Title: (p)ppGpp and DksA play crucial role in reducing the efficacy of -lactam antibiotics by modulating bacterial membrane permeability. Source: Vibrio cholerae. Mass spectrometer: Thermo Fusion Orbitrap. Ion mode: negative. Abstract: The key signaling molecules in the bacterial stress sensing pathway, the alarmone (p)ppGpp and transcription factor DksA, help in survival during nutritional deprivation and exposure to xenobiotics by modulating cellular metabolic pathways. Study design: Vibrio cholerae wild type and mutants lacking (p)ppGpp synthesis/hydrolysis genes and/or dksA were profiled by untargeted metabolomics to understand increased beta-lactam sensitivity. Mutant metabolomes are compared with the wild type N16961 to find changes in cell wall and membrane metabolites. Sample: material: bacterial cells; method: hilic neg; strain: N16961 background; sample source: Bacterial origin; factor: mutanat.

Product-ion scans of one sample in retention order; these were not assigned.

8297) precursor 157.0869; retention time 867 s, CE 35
59.0135 | 1000

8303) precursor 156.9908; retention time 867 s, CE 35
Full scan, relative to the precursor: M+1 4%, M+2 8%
59.0135 | 1000

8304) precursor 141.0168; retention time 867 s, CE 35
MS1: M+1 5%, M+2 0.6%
59.0135 | 1000

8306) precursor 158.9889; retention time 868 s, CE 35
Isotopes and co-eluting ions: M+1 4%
59.0135 | 1000
60.0167 | 22
60.9927 | 21
61.0176 | 38

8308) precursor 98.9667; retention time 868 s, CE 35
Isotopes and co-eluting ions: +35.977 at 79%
57.3251 | 256
57.4293 | 277
59.0133 | 395
60.9926 | 1000
67.1199 | 281
69.6395 | 268
80.4972 | 245
94.2913 | 229
97.1354 | 278

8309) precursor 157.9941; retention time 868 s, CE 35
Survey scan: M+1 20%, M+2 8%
59.0135 | 1000
60.0168 | 283
119.6100 | 21
124.5731 | 23

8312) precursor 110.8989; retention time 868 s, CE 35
58.9860 | 855
60.9590 | 870
61.5573 | 911
64.1707 | 973
72.3879 | 877
96.5731 | 931
104.5551 | 1000

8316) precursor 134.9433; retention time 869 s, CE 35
56.9689 | 570
59.0134 | 1000
76.0334 | 620
94.8763 | 589

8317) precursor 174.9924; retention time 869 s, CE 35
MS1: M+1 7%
59.0135 | 1000
92.9274 | 139
132.9811 | 171
142.9066 | 157

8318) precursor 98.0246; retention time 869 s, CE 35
57.9235 | 931
57.9829 | 935
60.9927 | 1000
80.1025 | 874
89.0322 | 967

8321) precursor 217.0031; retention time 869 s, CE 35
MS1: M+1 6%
59.0135 | 1000
117.0212 | 61
130.8373 | 48
174.9917 | 261

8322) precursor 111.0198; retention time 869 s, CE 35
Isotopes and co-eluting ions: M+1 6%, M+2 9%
55.1278 | 330
65.6505 | 360
70.6881 | 431
72.4912 | 394
75.5040 | 357
78.4187 | 328
79.2496 | 391
81.0348 | 351
83.5334 | 424
83.5680 | 348
83.5720 | 346
84.4037 | 349
95.2729 | 321
111.0192 | 1000

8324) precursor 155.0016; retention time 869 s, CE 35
59.0135 | 1000
76.9695 | 22

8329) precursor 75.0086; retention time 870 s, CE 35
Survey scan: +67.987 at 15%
54.5398 | 465
56.9629 | 437
57.1457 | 644
59.1453 | 593
62.0100 | 476
64.8584 | 481
75.0083 | 1000

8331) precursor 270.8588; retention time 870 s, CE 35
55.1189 | 459
55.4972 | 423
71.7483 | 379
90.5245 | 454
94.6032 | 426
124.0943 | 456
131.7577 | 476
164.8356 | 421
173.5420 | 1000
194.5350 | 499
240.0221 | 409
260.6396 | 432

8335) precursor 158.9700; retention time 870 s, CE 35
59.0135 | 1000
60.0168 | 32
61.0177 | 29

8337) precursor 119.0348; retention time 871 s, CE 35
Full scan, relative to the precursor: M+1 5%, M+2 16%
59.0135 | 1000

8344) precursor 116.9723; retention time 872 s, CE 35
59.0135 | 1000
61.9848 | 388
73.0290 | 484
75.0083 | 427

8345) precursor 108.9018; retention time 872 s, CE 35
59.9931 | 870
67.0297 | 1000
76.9795 | 920
94.0378 | 901

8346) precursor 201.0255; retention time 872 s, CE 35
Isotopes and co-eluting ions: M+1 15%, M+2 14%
51.7033 | 141
52.0238 | 117
59.0135 | 1000
76.2745 | 128
198.0119 | 137

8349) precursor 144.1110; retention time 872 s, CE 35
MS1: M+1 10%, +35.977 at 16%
57.0669 | 644
61.9879 | 957
112.9573 | 688
119.0564 | 745
144.1107 | 1000

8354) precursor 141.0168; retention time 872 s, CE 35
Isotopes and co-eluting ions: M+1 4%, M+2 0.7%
59.0135 | 1000

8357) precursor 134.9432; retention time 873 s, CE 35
59.0134 | 1000
70.9107 | 325
99.9251 | 389
107.0359 | 369

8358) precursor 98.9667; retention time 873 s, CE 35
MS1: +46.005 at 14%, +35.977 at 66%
58.3034 | 294
59.0133 | 385
60.9927 | 1000
63.4463 | 295
65.8958 | 293
67.5457 | 269

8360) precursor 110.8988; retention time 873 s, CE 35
66.0345 | 933
67.4212 | 888
69.1593 | 1000
81.6612 | 731

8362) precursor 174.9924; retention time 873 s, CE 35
55.9103 | 161
59.0135 | 1000
89.0483 | 136
92.8804 | 146
101.0994 | 132

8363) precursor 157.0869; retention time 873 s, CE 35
59.0135 | 1000

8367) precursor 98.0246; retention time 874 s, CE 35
53.0642 | 847
56.0362 | 982
58.0851 | 910
61.0574 | 1000

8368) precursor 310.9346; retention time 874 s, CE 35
59.0134 | 1000
122.1171 | 253
149.9814 | 342
183.0114 | 523
238.9568 | 278

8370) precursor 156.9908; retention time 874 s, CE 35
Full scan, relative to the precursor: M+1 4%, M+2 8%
59.0135 | 1000

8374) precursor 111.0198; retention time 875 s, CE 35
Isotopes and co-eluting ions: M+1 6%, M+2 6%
51.1346 | 460
54.3679 | 440
62.5373 | 378
69.7476 | 375
74.0119 | 369
80.4698 | 459
84.4150 | 425
95.8192 | 408
111.0195 | 1000

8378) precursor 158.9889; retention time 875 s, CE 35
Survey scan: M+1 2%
59.0135 | 1000
60.0166 | 28
61.0176 | 33
66.0096 | 20

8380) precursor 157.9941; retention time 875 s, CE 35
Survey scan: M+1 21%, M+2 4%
59.0135 | 1000
60.0168 | 340
95.8743 | 21
126.8795 | 22

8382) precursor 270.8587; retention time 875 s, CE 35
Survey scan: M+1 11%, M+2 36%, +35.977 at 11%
59.0133 | 1000
65.9738 | 661
66.9649 | 603
83.0705 | 636
134.0447 | 629
147.9102 | 596
169.9507 | 586

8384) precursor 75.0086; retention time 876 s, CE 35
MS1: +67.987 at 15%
50.0418 | 427
52.2010 | 454
55.6165 | 435
59.1682 | 437
66.1152 | 582
75.0083 | 1000

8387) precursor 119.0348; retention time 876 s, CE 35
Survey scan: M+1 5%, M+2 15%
59.0135 | 1000

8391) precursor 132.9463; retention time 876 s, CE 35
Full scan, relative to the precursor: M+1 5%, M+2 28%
51.0471 | 192
59.0135 | 1000
59.0148 | 195
64.0035 | 175
102.9934 | 174

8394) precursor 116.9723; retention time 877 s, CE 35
57.5790 | 331
59.0133 | 1000
87.3069 | 345
99.9256 | 363

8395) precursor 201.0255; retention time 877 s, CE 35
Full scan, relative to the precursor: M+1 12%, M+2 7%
53.0290 | 130
57.9589 | 129
59.0135 | 1000
111.9952 | 151
117.9397 | 143

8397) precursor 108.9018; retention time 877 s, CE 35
56.6465 | 879
80.9474 | 821
86.1835 | 996
94.1402 | 880
97.3443 | 1000

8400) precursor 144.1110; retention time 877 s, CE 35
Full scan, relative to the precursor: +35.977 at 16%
50.6334 | 839
51.8650 | 819
53.2130 | 850
55.5540 | 862
59.3941 | 789
61.9879 | 1000
62.6436 | 837
118.1108 | 905

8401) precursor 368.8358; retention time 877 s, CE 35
132.9459 | 985
297.0659 | 894
300.1544 | 1000
303.6676 | 956
321.3098 | 965

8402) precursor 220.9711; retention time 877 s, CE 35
59.0133 | 1000
133.8349 | 288
139.1525 | 306
149.9883 | 332
150.0130 | 334
155.1019 | 323
162.9779 | 336

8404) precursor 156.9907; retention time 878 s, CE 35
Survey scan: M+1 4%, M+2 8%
59.0135 | 1000

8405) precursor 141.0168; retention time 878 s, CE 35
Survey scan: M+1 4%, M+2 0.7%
59.0135 | 1000

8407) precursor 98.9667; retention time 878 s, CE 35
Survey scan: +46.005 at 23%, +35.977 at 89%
52.2574 | 303
58.3960 | 323
59.0134 | 552
59.3352 | 283
60.9926 | 1000

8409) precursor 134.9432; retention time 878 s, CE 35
59.0133 | 1000
64.0109 | 363
65.0140 | 419
70.0692 | 360
99.9251 | 445
104.8670 | 425

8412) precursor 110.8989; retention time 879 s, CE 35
74.1088 | 880
77.1037 | 1000
96.9789 | 991

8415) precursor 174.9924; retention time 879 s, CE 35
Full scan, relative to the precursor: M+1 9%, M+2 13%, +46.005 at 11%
59.0135 | 1000
96.1311 | 173
96.9697 | 173
121.0486 | 199

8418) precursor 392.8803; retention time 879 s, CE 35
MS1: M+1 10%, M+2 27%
59.0135 | 1000
79.0248 | 229
89.0187 | 220
134.1708 | 225
156.8690 | 214
156.9901 | 284
198.0029 | 249

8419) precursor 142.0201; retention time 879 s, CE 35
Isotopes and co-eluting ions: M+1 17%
59.0135 | 1000
60.0168 | 115
85.8868 | 62
85.9720 | 62

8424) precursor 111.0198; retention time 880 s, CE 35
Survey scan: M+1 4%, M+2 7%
79.0745 | 338
90.1085 | 321
93.0908 | 359
111.0194 | 1000

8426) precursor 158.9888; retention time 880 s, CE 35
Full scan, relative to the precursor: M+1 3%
59.0135 | 1000
60.0167 | 28
61.0176 | 57

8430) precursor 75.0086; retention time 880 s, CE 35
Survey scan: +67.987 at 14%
50.6832 | 366
50.9647 | 422
53.7316 | 368
64.3764 | 362
75.0083 | 1000

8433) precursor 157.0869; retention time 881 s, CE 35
59.0135 | 1000

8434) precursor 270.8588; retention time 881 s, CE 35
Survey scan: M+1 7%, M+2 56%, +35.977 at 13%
57.9237 | 886
92.9175 | 929
97.1143 | 939
135.1750 | 1000

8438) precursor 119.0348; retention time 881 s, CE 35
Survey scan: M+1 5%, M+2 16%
59.0135 | 1000

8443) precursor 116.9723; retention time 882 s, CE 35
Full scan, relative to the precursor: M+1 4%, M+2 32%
59.0134 | 1000
73.0289 | 432
91.1663 | 323
97.6906 | 392
98.4803 | 364
108.2279 | 320
111.6022 | 358

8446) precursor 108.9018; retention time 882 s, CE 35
51.0487 | 843
51.1753 | 875
81.8379 | 1000

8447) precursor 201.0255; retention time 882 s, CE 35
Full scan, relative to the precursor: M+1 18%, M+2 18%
59.0135 | 1000
85.9576 | 112
100.1166 | 113
124.1556 | 125
184.1053 | 138

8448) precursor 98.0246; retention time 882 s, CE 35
51.1996 | 1000
51.2143 | 888
55.5462 | 961
55.6592 | 841
56.0051 | 816
64.3642 | 833
70.7557 | 936
93.5120 | 985

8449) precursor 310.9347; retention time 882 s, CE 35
51.0076 | 266
53.0262 | 257
53.0832 | 286
59.0134 | 1000
183.0111 | 408

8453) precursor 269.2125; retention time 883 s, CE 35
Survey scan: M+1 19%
63.0494 | 242
98.8703 | 249
148.1725 | 269
149.9815 | 289
149.9875 | 473
150.0128 | 323
197.0293 | 285
232.2270 | 323
269.2116 | 1000

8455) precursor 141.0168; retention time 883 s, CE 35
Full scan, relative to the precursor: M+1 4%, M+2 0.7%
59.0135 | 1000

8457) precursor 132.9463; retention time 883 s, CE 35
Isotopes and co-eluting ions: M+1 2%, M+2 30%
54.2120 | 136
55.1660 | 131
59.0135 | 1000
65.6473 | 152
70.0168 | 144
71.0736 | 143
76.2352 | 144
77.7354 | 178
83.2538 | 163
100.2345 | 138
124.3370 | 155

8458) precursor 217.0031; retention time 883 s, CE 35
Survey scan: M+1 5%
53.2746 | 57
53.8107 | 52
59.0135 | 1000
72.2294 | 60
80.7633 | 65
109.3477 | 59
112.7743 | 52
112.7812 | 63
116.6053 | 62
157.0527 | 52
173.5428 | 110
174.3209 | 63
174.9917 | 230
209.4094 | 56

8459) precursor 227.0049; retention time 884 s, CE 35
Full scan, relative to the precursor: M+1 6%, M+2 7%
59.0135 | 1000
148.9725 | 111
166.9834 | 222
178.0929 | 41

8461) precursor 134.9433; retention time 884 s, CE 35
54.8936 | 569
59.0134 | 1000
59.0224 | 705
81.0699 | 656
102.0285 | 563
102.8860 | 559
129.0063 | 605

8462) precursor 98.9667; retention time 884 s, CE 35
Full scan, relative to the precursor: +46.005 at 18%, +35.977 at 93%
53.7328 | 261
55.5773 | 193
59.0134 | 540
60.1667 | 223
60.9926 | 1000
64.3354 | 214
72.3572 | 213
72.9452 | 220
93.4613 | 240

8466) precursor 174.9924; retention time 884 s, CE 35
52.0697 | 169
59.0135 | 1000
124.9499 | 212
132.9814 | 175

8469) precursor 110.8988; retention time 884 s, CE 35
62.8759 | 942
72.6059 | 1000
84.1686 | 913
92.8543 | 937
93.5581 | 869
109.0214 | 890

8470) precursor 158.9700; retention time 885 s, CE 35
59.0135 | 1000
60.0168 | 39
61.0176 | 60
130.1505 | 23
149.9971 | 41
150.0034 | 23

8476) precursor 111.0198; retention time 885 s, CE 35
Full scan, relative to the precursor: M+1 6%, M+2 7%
53.8945 | 386
58.4998 | 355
59.7222 | 372
69.3716 | 371
72.6444 | 396
79.7265 | 444
82.3780 | 397
97.8582 | 383
111.0195 | 1000

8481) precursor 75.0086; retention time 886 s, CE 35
51.1507 | 700
52.9556 | 661
53.8571 | 686
55.6029 | 674
63.8723 | 744
75.0082 | 1000

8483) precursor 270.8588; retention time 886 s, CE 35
58.9694 | 744
59.0134 | 1000
132.9458 | 820
174.8309 | 811
238.2167 | 861

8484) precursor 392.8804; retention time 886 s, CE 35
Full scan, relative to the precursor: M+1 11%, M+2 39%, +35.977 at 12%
53.9542 | 182
59.0136 | 1000
65.9662 | 206
76.0073 | 218
76.0295 | 197
156.9902 | 290
213.1904 | 199
224.0786 | 204
271.7311 | 237
358.6519 | 196
379.8615 | 208
383.0188 | 212

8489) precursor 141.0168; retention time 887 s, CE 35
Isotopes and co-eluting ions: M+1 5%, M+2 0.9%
59.0135 | 1000
78.9185 | 23

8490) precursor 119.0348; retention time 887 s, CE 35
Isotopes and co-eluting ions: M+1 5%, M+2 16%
59.0135 | 1000

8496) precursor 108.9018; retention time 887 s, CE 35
65.9372 | 1000
86.3418 | 979

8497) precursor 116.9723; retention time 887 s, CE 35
52.8264 | 416
58.0434 | 447
59.0134 | 1000
69.6078 | 438
72.5476 | 425
73.1608 | 452
83.6607 | 420
94.3133 | 396
113.0175 | 459

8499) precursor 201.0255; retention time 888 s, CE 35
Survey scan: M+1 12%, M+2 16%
56.0335 | 101
59.0135 | 1000
117.0517 | 100
159.1339 | 101
164.0838 | 97
178.0121 | 103

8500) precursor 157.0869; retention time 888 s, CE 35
59.0135 | 1000

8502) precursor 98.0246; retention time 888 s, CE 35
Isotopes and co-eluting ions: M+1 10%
57.9452 | 909
58.4113 | 833
70.0771 | 808
73.9030 | 1000

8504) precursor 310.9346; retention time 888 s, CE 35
59.0133 | 1000
183.0113 | 391
225.8713 | 275
260.1718 | 228
280.7958 | 261

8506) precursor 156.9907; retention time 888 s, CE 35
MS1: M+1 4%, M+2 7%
59.0135 | 1000

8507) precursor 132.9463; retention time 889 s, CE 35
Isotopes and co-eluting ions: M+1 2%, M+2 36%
59.0134 | 1000
61.6767 | 148
65.2210 | 159
75.8357 | 161
111.3478 | 175

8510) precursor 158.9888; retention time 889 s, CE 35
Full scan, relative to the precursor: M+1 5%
59.0135 | 1000
60.0168 | 22
61.0176 | 74
99.9864 | 22

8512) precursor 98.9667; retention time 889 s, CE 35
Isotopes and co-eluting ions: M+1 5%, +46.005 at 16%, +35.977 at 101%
54.0945 | 240
59.0133 | 299
60.9925 | 1000
96.0915 | 258

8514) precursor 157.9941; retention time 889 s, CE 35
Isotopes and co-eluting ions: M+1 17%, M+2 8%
59.0135 | 1000
60.0169 | 324

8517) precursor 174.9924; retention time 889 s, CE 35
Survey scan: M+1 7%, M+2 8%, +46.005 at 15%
51.7818 | 164
59.0136 | 1000
63.5195 | 170
66.2175 | 167
94.3495 | 175
132.9813 | 177
172.5409 | 177

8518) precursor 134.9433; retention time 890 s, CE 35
51.0636 | 376
59.0134 | 1000
60.0186 | 414
98.0623 | 436
